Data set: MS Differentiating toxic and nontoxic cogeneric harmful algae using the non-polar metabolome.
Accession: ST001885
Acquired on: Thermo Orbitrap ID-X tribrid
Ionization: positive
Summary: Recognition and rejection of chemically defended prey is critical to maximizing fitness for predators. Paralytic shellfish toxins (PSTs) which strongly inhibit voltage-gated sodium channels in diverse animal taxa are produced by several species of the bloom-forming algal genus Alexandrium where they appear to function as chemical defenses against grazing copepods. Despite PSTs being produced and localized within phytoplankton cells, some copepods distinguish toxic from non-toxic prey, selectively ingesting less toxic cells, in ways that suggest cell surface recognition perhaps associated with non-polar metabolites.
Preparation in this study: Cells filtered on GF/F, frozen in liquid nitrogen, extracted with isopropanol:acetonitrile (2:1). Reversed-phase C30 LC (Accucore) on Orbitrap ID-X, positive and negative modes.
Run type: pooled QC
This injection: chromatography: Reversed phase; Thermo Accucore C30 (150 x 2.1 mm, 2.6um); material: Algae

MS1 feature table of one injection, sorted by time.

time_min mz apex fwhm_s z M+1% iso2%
6.82 856.703 1.7e6 8 - - -
6.82 924.729 1.6e6 14 - - -
6.82 917.579 1.4e6 4 1 59 -
6.82 1232.964 1.3e6 3 1 89 -
6.82 1078.865 1.2e6 5 1 60 -
6.82 1015.837 7.6e5 4 - - -
6.82 976.797 7.1e5 7 1 61 -
6.82 1020.823 6.4e5 4 1 71 -
6.82 1000.796 6.0e5 3 1 98 -
6.83 930.719 4.6e6 8 1 68 -
6.83 884.734 2.7e6 3 1 48 -
6.83 994.771 2.7e6 4 1 77 24
6.83 1064.849 1.9e6 4 1 83 -
6.83 1149.758 1.6e6 3 1 79 -
6.83 911.674 9.4e5 3 1 50 -
6.83 955.700 9.1e5 4 1 60 -
6.83 874.714 9.0e5 14 1 59 -
6.83 1021.792 8.3e5 7 2 75 -
6.83 1008.765 8.3e5 3 - - -
6.83 1577.423 7.7e5 3 1 73 58
6.83 931.700 7.0e5 4 - - -
6.83 822.719 6.9e5 4 1 51 -
6.83 848.734 6.5e5 3 - - -
6.84 614.572 3.7e6 4 1 46 11
6.84 1216.065 1.5e6 3 1 94 52
6.84 764.640 1.2e6 4 1 58 91
6.84 579.535 8.7e5 3 - - -
6.84 1006.807 7.5e5 3 1 76 -
6.84 1212.113 7.1e5 2 - - -
6.84 806.687 5.5e5 12 - - -
6.85 537.572 2.7e6 3 1 36 -
6.85 619.527 2.1e6 3 1 43 -
6.85 624.677 1.7e6 3 1 42 -
6.85 1005.716 1.1e6 4 1 80 -
6.85 1008.309 1.1e6 4 1 74 45
6.85 640.588 8.9e5 4 1 41 -
6.85 832.703 7.1e5 6 - - -
6.85 834.682 7.0e5 3 1 60 -
6.85 940.739 5.8e5 4 1 63 -
6.86 968.770 4.7e6 3 1 68 21
6.86 1007.289 4.1e6 4 1 94 70
6.86 889.632 3.1e6 3 1 66 -
6.86 1070.787 2.7e6 3 1 57 20
6.86 1661.518 1.6e6 3 1 101 103
6.86 913.711 1.5e6 3 - - -
6.86 1176.902 1.2e6 3 1 66 -
6.86 638.692 1.0e6 3 1 35 -
6.86 1219.366 9.7e5 3 1 86 52
6.86 1021.305 7.8e5 3 1 79 67
6.86 1218.366 6.9e5 4 - - -
6.86 796.703 6.2e5 3 - - -
6.87 1026.776 3.2e6 7 1 75 25
6.87 872.677 1.6e6 4 1 69 -
6.87 846.661 1.4e6 4 1 67 -
6.87 859.664 1.3e6 6 - - -
6.87 990.755 9.7e5 5 1 88 -
6.87 910.749 9.1e5 3 1 88 -
6.87 1660.518 8.2e5 3 - - -
6.87 1801.335 8.2e5 2 1 116 90
6.87 1617.451 7.3e5 3 1 100 79
6.87 1619.473 7.2e5 3 1 113 -
6.87 828.672 6.6e5 3 - - -
6.87 1070.839 6.4e5 6 1 84 -
6.88 1148.801 1.2e6 3 1 68 -
6.88 1851.350 1.0e6 2 1 150 -
6.88 870.740 8.7e5 4 1 49 56
6.88 758.630 8.1e5 3 - - -
6.88 1197.837 8.0e5 3 - - -
6.88 1308.914 7.4e5 5 1 66 -
6.88 656.583 6.7e5 4 - - -
6.88 1178.865 6.7e5 4 - - -
6.89 922.692 4.3e6 4 1 82 25
6.89 1750.307 2.8e6 3 1 42 29
6.89 964.730 1.5e6 4 - - -
6.89 553.519 1.2e6 3 - - -
6.89 946.692 9.7e5 5 1 71 -
6.89 690.603 6.6e5 3 - - -
6.89 1700.292 6.0e5 3 - - -
6.89 850.713 3.4e6 3 1 47 20
6.89 876.729 2.3e6 4 1 69 -
6.89 1647.257 1.8e6 3 1 87 45
6.89 820.646 1.7e6 4 1 69 -
6.89 1749.303 1.6e6 3 - - -
6.89 903.748 9.3e5 6 - - -
6.89 1381.928 6.6e5 2 - - -
6.90 1022.754 2.7e6 4 1 67 24
6.90 826.714 1.8e6 4 1 53 -
6.90 640.624 1.4e6 3 1 39 -
6.90 862.683 1.3e6 3 - - -
6.90 570.546 1.0e6 3 - - -
6.90 1652.441 9.6e5 2 - - -
6.90 1096.802 8.5e5 4 1 88 -
6.90 842.687 7.0e5 3 - - -
6.90 1755.261 7.0e5 3 1 77 -
6.91 984.765 4.5e6 7 1 76 28
6.91 882.719 2.9e6 7 1 63 -
6.91 908.734 2.9e6 6 1 78 -
6.91 830.688 2.2e6 6 1 51 -
6.91 592.676 1.5e6 4 1 41 -
6.91 1166.865 1.3e6 3 1 71 -
6.91 928.739 1.2e6 5 - - -
6.91 808.645 8.4e5 4 - - -
6.91 900.765 5.8e5 4 1 41 -
6.92 1002.812 1.5e6 5 1 60 26
6.92 1010.781 1.5e6 9 1 73 26
6.92 960.765 1.3e6 6 1 66 -
6.92 937.689 1.3e6 2 1 74 -
6.92 890.687 1.2e6 3 1 62 -
6.92 1016.828 1.2e6 4 1 69 -
6.92 978.812 1.1e6 3 - - -
6.92 954.718 8.2e5 3 1 55 -
6.92 860.732 6.6e5 9 - - -
6.92 989.721 5.6e5 7 - - -
6.92 929.763 5.5e5 5 - - -
6.93 871.574 2.7e6 4 1 66 -
6.93 915.648 9.6e5 3 - - -
6.93 869.558 5.6e5 5 - - -
6.94 968.770 2.6e6 4 1 70 -
6.94 901.584 2.5e6 3 1 51 19
6.94 834.718 2.1e6 4 1 54 -
6.94 1192.881 1.8e6 4 1 68 29
6.94 744.593 1.5e6 3 1 50 -
6.94 994.786 1.5e6 3 1 73 -
6.94 1693.469 1.1e6 2 - - -
6.94 1734.537 1.0e6 2 1 157 -
6.94 916.651 1.0e6 3 - - -
6.94 1691.469 8.5e5 3 1 117 -
6.94 1695.490 6.6e5 2 1 55 -
6.94 886.748 6.4e5 7 - - -
6.95 954.755 3.5e6 3 1 67 -
6.95 980.770 2.1e6 3 1 80 24
6.95 889.632 1.8e6 3 1 57 -
6.95 898.692 1.7e6 3 1 84 -
6.95 1178.917 1.6e6 3 1 65 51
6.95 860.734 1.3e6 3 1 57 -
6.95 780.629 9.4e5 8 1 66 -
6.95 905.684 8.6e5 8 1 61 -
6.95 996.823 7.3e5 4 1 74 -
6.95 1052.828 6.9e5 5 1 81 -
6.95 1292.385 5.8e5 3 1 128 99
6.96 1030.786 4.7e6 3 1 76 -
6.96 965.663 2.7e6 4 1 82 -
6.96 982.750 2.5e6 6 1 80 -
6.96 988.739 1.9e6 4 - - -
6.96 872.677 1.9e6 6 1 73 -
6.96 931.700 1.5e6 7 1 52 20
6.96 891.647 1.2e6 3 1 61 -
6.96 914.724 9.4e5 4 - - -
6.96 810.719 6.3e5 6 - - -
6.97 948.708 4.1e6 4 1 65 27
6.97 1006.786 4.1e6 4 1 83 -
6.97 1044.802 2.8e6 3 1 82 -
6.97 964.739 1.8e6 4 1 82 -
6.97 794.687 1.1e6 4 1 45 -
6.97 972.708 7.6e5 3 1 64 -
6.98 626.608 3.3e6 4 1 61 -
6.98 941.663 2.2e6 7 1 71 30
6.98 1021.805 2.1e6 8 1 47 -
6.98 946.771 1.9e6 4 1 44 -
6.98 1082.328 1.2e6 2 1 102 81
6.98 1095.323 1.1e6 3 1 98 66
6.98 1016.849 1.0e6 4 1 80 -
6.98 1008.765 7.9e5 5 1 95 -
6.98 1030.865 6.5e5 4 1 77 -
6.98 1313.048 6.3e5 4 1 71 -
6.99 1218.948 1.7e6 4 1 95 -
6.99 948.787 1.0e6 4 1 74 -
6.99 878.745 9.9e5 7 - - -
6.99 652.624 6.1e5 3 - - -
7.00 839.616 4.6e6 3 1 57 -
7.00 822.661 1.9e6 3 1 52 -
7.00 917.579 1.2e6 3 1 64 -
7.00 747.608 8.7e5 3 - - -
7.00 963.705 7.5e5 4 1 91 -
7.00 889.689 7.2e5 7 - - -
7.00 868.703 6.2e5 3 - - -
7.00 832.703 3.1e6 8 1 59 -
7.00 1426.371 2.7e6 5 1 126 -
7.00 1068.820 1.5e6 4 1 91 -
7.00 1573.967 9.1e5 3 1 85 75
7.00 915.705 8.9e5 3 1 58 -
7.00 1808.555 8.0e5 3 - - -
7.00 1813.553 7.3e5 3 - - -
7.00 758.630 7.2e5 3 - - -
7.00 852.729 6.9e5 4 1 67 -
7.00 891.647 6.7e5 2 - - -
7.00 1769.486 5.6e5 3 1 88 -
7.01 885.738 2.5e6 8 - - -
7.01 1809.556 1.7e6 3 1 96 107
7.01 992.791 9.1e5 4 1 67 -
7.01 846.661 8.9e5 6 1 81 -
7.01 837.658 7.9e5 4 - - -
7.01 734.630 7.7e5 4 1 49 -
7.01 695.561 6.6e5 3 - - -
7.01 954.813 5.8e5 9 - - -
7.02 910.750 3.8e6 8 1 63 23
7.02 796.682 3.8e6 4 1 59 17
7.02 712.588 2.4e6 4 1 51 -
7.02 904.760 1.4e6 6 - - -
7.02 928.739 9.0e5 3 1 77 -
